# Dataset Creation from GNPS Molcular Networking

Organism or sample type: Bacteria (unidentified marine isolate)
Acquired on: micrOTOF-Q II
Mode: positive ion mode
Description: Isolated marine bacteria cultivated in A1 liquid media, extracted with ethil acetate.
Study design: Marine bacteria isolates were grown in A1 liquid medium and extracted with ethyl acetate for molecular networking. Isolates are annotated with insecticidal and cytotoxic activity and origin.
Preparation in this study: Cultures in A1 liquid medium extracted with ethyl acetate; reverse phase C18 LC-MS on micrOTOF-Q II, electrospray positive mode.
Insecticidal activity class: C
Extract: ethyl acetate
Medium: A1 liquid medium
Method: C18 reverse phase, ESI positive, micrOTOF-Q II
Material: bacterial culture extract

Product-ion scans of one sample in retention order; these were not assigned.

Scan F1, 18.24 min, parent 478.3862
107.081 7
340.263 7
389.274 8
428.319 24
442.367 100
443.372 32
444.365 9
460.358 19
461.341 7
478.382 8

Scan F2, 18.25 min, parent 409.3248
102.087 65
107.086 40
277.091 43
355.267 40
357.273 69
371.237 34
373.293 36
389.271 100
390.270 54
407.242 70

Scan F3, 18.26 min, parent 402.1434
105.066 60
255.074 34
277.210 33
287.233 49
323.235 48
337.230 31
356.146 35
369.252 100
384.319 51
386.243 32

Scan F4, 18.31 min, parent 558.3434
355.213 9
472.227 11
486.246 13
502.293 13
528.301 13
542.337 7
543.328 13
544.330 16
545.327 8
558.345 100

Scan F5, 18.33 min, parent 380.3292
98.093 11
99.098 1
105.067 1
107.086 1
109.105 1
364.293 1
365.295 1
378.305 2
380.330 100

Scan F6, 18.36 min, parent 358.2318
106.972 1
110.068 1
265.073 1
266.078 2
295.077 1
302.173 1
311.078 2
328.211 2
339.077 5
358.233 100

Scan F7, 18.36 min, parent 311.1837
111.041 6
140.047 10
167.062 7
266.128 100
267.131 17
295.056 20

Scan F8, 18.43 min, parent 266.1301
91.050 75
93.067 79
95.044 33
96.039 72
107.083 100
116.075 19
206.157 65
249.155 56
259.182 53

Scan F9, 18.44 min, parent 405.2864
105.072 6
134.095 16
275.148 24
276.161 10
347.245 100
348.252 15
355.251 7
369.237 5
389.268 10
403.167 11

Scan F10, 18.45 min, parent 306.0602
91.051 7
97.006 9
107.081 8
122.064 7
166.986 6
288.050 100
289.053 22
290.053 10
290.173 6
304.192 7

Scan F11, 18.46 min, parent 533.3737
105.065 3
131.077 2
286.163 2
302.690 2
443.317 2
486.034 3
499.295 2
504.279 2
531.259 3
533.377 100

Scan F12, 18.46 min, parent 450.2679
268.096 12
277.168 9
294.107 9
320.140 11
333.146 9
363.190 13
406.224 100
407.228 35
420.240 10
448.193 12

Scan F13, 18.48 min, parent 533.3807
277.176 2
285.120 2
298.174 3
339.181 2
358.188 2
516.306 3
517.214 3
531.276 2
531.371 3
533.378 100

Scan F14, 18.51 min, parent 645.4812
110.062 9
277.186 10
317.130 12
328.037 12
363.266 14
373.199 11
607.278 10
611.345 9
643.277 11
645.477 100

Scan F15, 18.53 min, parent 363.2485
107.083 2
110.069 2
308.267 2
309.263 2
325.250 2
343.270 4
344.258 3
361.176 2
361.260 2
363.250 100

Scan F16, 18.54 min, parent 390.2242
107.049 40
108.054 19
135.041 7
151.076 50
324.168 7
340.167 100
341.166 23
355.188 95
356.192 29
370.330 17

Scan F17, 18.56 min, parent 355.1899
116.010 65
297.159 87
303.227 87
305.244 100
311.087 88
322.178 66
338.200 83
341.177 90
352.277 60
353.283 83

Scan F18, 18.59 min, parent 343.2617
95.080 43
98.982 100
107.076 25
109.092 47
119.094 24
151.108 22
303.007 24
312.172 28
326.176 49
341.202 21

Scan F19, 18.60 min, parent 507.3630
105.063 2
277.162 1
293.028 1
322.155 2
331.213 1
333.179 2
339.235 2
389.059 2
505.319 7
507.359 100

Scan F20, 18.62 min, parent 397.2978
289.226 23
308.215 22
323.179 22
343.258 100
344.255 87
361.282 30
377.067 34
378.148 34
379.284 23
395.173 69

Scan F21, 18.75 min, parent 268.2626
95.005 15
109.101 17
123.088 11
128.062 20
131.083 18
133.021 20
142.077 18
153.069 13
266.202 7
268.262 100

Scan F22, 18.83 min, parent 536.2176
339.185 37
340.198 28
353.201 39
354.205 31
355.216 80
356.222 53
369.232 92
370.229 23
391.289 29
536.218 100

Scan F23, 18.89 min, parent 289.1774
91.050 79
106.063 85
107.042 67
109.071 82
127.035 54
129.071 89
159.105 66
271.171 59
273.175 93
287.183 100

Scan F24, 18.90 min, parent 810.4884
300.123 15
305.114 14
342.113 12
454.161 15
460.218 13
465.275 16
483.282 12
496.280 19
541.329 29
810.485 100

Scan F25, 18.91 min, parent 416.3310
288.096 14
302.102 20
310.265 14
318.202 14
380.315 54
381.307 19
397.300 13
398.326 100
399.324 28
414.295 17

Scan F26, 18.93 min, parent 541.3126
136.053 4
270.029 3
289.175 9
355.252 6
455.346 4
486.338 3
487.347 3
539.204 4
539.364 5
541.310 100

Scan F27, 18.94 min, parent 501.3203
95.044 100
329.283 60
333.219 38
345.284 38
353.239 41
355.261 36
429.330 72
447.297 39
464.271 49
499.268 62

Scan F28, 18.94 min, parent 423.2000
280.143 100
281.151 13
308.133 17
309.139 6
355.252 7
421.261 6
423.198 14

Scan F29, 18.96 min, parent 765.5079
320.156 16
365.212 37
381.134 15
414.729 14
449.229 18
454.352 16
517.142 14
520.250 21
763.411 25
765.502 100

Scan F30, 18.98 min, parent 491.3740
91.051 6
273.097 4
310.133 4
313.149 6
335.226 7
383.222 4
422.214 4
472.265 4
489.318 9
491.371 100

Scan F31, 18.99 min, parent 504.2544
273.112 3
316.163 2
317.173 2
335.091 3
430.268 2
439.271 2
489.279 3
493.145 2
502.264 3
504.247 100

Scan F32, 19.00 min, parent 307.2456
99.052 65
111.116 56
115.050 55
265.180 100
276.175 48
287.228 56
289.167 51
290.099 55
291.191 49
292.095 49

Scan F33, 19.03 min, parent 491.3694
107.080 2
305.145 2
313.163 3
379.285 2
411.291 2
455.311 3
461.202 3
473.140 3
489.314 5
491.371 100

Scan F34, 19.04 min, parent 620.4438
98.058 3
105.078 4
363.277 3
451.100 3
563.233 4
584.397 3
600.435 4
602.440 4
617.452 6
620.441 100

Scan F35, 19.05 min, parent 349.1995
106.064 9
110.062 10
119.071 6
132.075 7
174.121 6
291.171 6
293.203 15
333.223 9
347.221 10
349.201 100

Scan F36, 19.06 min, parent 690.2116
130.065 21
284.132 40
285.140 19
296.136 20
389.073 100
390.071 37
407.077 31
672.203 15
688.484 39
690.203 17

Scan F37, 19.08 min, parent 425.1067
280.144 5
339.078 3
340.066 3
355.260 9
367.067 35
368.066 10
371.284 4
373.276 5
410.079 11
425.107 100

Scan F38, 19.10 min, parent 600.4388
105.070 31
429.329 28
447.338 78
493.360 23
512.352 26
529.399 80
530.389 30
547.399 100
548.405 41
565.404 28

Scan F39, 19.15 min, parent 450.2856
301.165 6
377.189 13
378.189 7
392.209 3
395.288 5
406.227 25
407.227 11
413.297 4
421.256 4
450.287 100

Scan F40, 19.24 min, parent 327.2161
91.052 86
107.050 56
144.093 48
268.201 100
271.037 44
281.294 45
282.212 52
309.198 74
319.190 58
325.308 99

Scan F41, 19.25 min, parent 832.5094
105.068 100
305.153 30
322.164 31
347.235 32
372.166 37
374.024 33
403.179 39
443.293 32
444.175 37
815.438 28

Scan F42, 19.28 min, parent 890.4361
331.156 94
363.159 82
406.228 100
445.244 88
457.227 98
469.299 98
497.929 84
541.290 84
717.348 84
755.395 88

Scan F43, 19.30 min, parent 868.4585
181.098 82
303.008 76
328.069 78
360.081 100
438.310 64
459.179 70
464.131 61
466.994 61
493.248 67
852.414 69

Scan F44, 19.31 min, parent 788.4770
105.064 86
381.273 37
420.250 21
457.219 25
477.190 26
495.311 27
510.281 24
517.337 33
603.548 44
788.480 100

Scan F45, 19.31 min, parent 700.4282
105.069 100
373.206 34
419.268 33
432.204 23
483.422 28
507.299 27
603.287 23
683.397 86
684.404 48
698.376 24

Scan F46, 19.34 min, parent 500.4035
100.073 6
154.087 6
289.195 7
351.211 4
352.152 4
482.371 6
483.365 7
484.129 5
498.258 7
500.405 100

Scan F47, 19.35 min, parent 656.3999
105.065 100
282.131 21
313.178 20
333.191 20
347.246 28
479.235 18
639.367 82
653.869 18
654.361 21
656.400 85

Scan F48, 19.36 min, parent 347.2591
98.979 57
107.063 69
266.206 66
275.153 59
309.182 64
314.171 56
329.268 100
331.212 81
340.184 63
345.211 81

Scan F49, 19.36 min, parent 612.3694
105.062 100
270.031 78
337.167 68
356.171 57
371.262 73
399.190 65
525.198 67
551.302 58
594.233 58
597.364 70

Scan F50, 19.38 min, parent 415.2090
105.068 44
119.089 60
308.292 44
345.277 46
346.282 49
364.281 42
380.299 45
381.279 44
398.337 100
413.245 55

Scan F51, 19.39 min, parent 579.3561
105.065 100
121.059 56
279.093 24
313.173 18
318.045 16
330.079 16
334.237 16
391.190 17
527.374 20
577.369 24

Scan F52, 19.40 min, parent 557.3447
103.053 23
105.063 100
107.080 11
121.059 25
299.160 16
331.208 17
439.344 22
457.237 13
523.362 12
555.230 24

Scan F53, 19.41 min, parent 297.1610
104.049 100
115.050 81
116.083 75
119.083 80
133.096 75
147.061 83
150.055 78
280.190 89
291.184 95
295.213 91

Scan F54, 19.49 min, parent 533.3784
95.012 4
105.068 4
349.061 2
377.064 8
401.338 2
471.060 3
499.065 6
500.070 3
531.297 4
533.378 100

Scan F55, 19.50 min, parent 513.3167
98.094 16
105.070 39
106.067 8
121.059 13
133.087 10
380.330 100
421.331 8
439.346 12
493.228 9
511.282 10

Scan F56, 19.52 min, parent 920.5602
309.188 76
355.264 78
359.064 83
394.130 86
475.236 81
478.215 86
517.076 86
525.257 81
534.135 100
610.206 81

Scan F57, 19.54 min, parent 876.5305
92.053 50
105.066 86
121.059 54
272.052 57
444.264 48
480.387 55
487.325 88
596.346 76
860.499 100
861.498 48

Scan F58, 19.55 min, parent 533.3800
95.009 4
105.071 5
377.069 12
399.198 3
471.065 3
499.069 14
500.055 6
514.278 3
531.317 10
533.377 100

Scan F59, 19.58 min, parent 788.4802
105.067 21
121.064 14
131.080 6
147.074 4
269.142 5
421.287 3
771.454 20
772.449 21
773.453 6
788.477 100

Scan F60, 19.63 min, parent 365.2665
105.070 51
109.096 21
119.088 22
123.080 20
149.129 21
311.224 22
329.249 55
335.180 47
349.109 100
363.227 32
